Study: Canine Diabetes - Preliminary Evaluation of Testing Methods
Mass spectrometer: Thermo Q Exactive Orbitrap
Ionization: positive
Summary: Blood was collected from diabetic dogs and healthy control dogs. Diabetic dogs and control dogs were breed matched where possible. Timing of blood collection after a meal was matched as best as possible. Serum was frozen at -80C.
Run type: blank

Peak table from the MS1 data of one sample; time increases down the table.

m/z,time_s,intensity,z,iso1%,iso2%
92.503,744,1.5e5,-,-,-
149.023,744,1.7e5,-,-,-
359.239,744,1.4e5,-,-,-
163.133,744,1.4e5,-,-,-
192.565,744,7.8e4,-,-,-
89.008,745,4.5e5,-,-,-
83.517,745,1.4e5,-,-,-
172.051,745,9.5e4,-,-,-
70.991,745,8.6e4,-,-,-
103.075,745,7.1e4,-,-,-
272.258,745,2.2e5,1,19,-
73.532,745,1.2e5,-,-,-
84.058,746,6.7e4,-,-,-
111.051,746,1.5e5,-,-,-
191.143,746,1.3e5,-,-,-
329.004,746,9.8e4,-,-,-
82.022,747,4.0e5,-,-,-
88.509,747,1.4e5,-,-,-
83.517,747,1.3e5,-,-,-
327.007,747,8.8e4,-,-,-
244.263,747,6.9e4,-,-,-
288.289,747,1.6e5,1,31,-
213.148,747,1.5e5,-,-,-
70.991,747,1.1e5,-,-,-
195.137,747,6.6e4,-,-,-
102.063,747,1.0e5,-,-,-
111.054,748,7.3e4,-,-,-
84.064,748,4.0e5,-,-,-
92.503,748,1.7e5,-,-,-
84.058,748,6.7e4,-,-,-
88.509,748,1.1e5,-,-,-
91.027,748,4.5e5,-,-,-
91.008,748,2.1e5,-,-,-
73.532,749,1.1e5,-,-,-
123.545,749,6.8e4,-,-,-
89.008,749,4.6e5,-,-,-
111.051,749,1.5e5,-,-,-
288.253,749,7.5e4,-,-,-
83.517,749,1.4e5,-,-,-
102.065,749,7.1e4,-,-,-
112.049,749,7.0e4,-,-,-
82.022,750,3.4e5,-,-,-
92.503,750,1.6e5,-,-,-
257.230,750,7.2e4,-,-,-
311.184,750,1.5e5,1,33,-
200.200,751,1.3e5,-,-,-
89.008,751,4.6e5,-,-,-
216.096,751,6.7e4,-,-,-
82.022,751,3.2e5,-,-,-
92.006,751,7.3e4,-,-,-
102.142,751,7.0e4,-,-,-
102.006,751,1.8e5,-,-,-
102.064,751,7.4e4,-,-,-
111.054,751,7.1e4,-,-,-
83.517,752,1.2e5,-,-,-
82.019,752,7.7e4,-,-,-
89.008,752,4.8e5,-,-,-
256.226,752,4.6e5,-,-,-
278.208,752,4.0e5,1,16,-
211.169,752,1.2e5,-,-,-
180.989,752,8.2e4,-,-,-
77.999,752,1.1e5,-,-,-
92.503,753,1.6e5,-,-,-
274.273,753,7.5e4,-,-,-
73.532,753,1.1e5,-,-,-
111.050,753,1.5e5,-,-,-
92.006,753,7.8e4,-,-,-
111.116,754,4.0e5,1,8,-
526.291,754,9.8e4,1,37,-
169.093,754,9.0e4,-,-,-
217.179,754,2.1e5,1,16,-
193.122,754,1.9e5,1,15,-
189.606,754,1.2e5,2,32,-
70.012,754,3.2e5,-,-,-
108.056,755,8.2e4,-,-,-
84.058,755,6.8e4,-,-,-
502.292,755,1.6e5,1,32,-
90.009,756,1.2e5,-,-,-
92.503,756,1.4e5,-,-,-
99.014,756,2.1e5,-,-,-
201.588,756,6.8e4,-,-,-
83.517,757,1.1e5,-,-,-
89.008,757,4.4e5,-,-,-
102.141,757,6.6e4,-,-,-
112.049,757,7.0e4,-,-,-
92.006,757,6.5e4,-,-,-
102.061,758,1.8e5,-,-,-
598.451,758,1.6e5,-,-,-
174.957,758,1.1e5,-,-,-
110.987,758,1.4e5,-,-,-
89.008,759,5.1e5,-,-,-
82.022,759,3.3e5,-,-,-
92.503,759,1.8e5,-,-,-
311.125,759,9.9e4,1,17,44
83.517,759,1.3e5,-,-,-
297.110,759,6.5e4,-,-,-
288.289,760,1.3e5,-,-,-
92.006,760,6.6e4,-,-,-
110.989,760,1.7e5,-,-,-
102.006,760,1.6e5,-,-,-
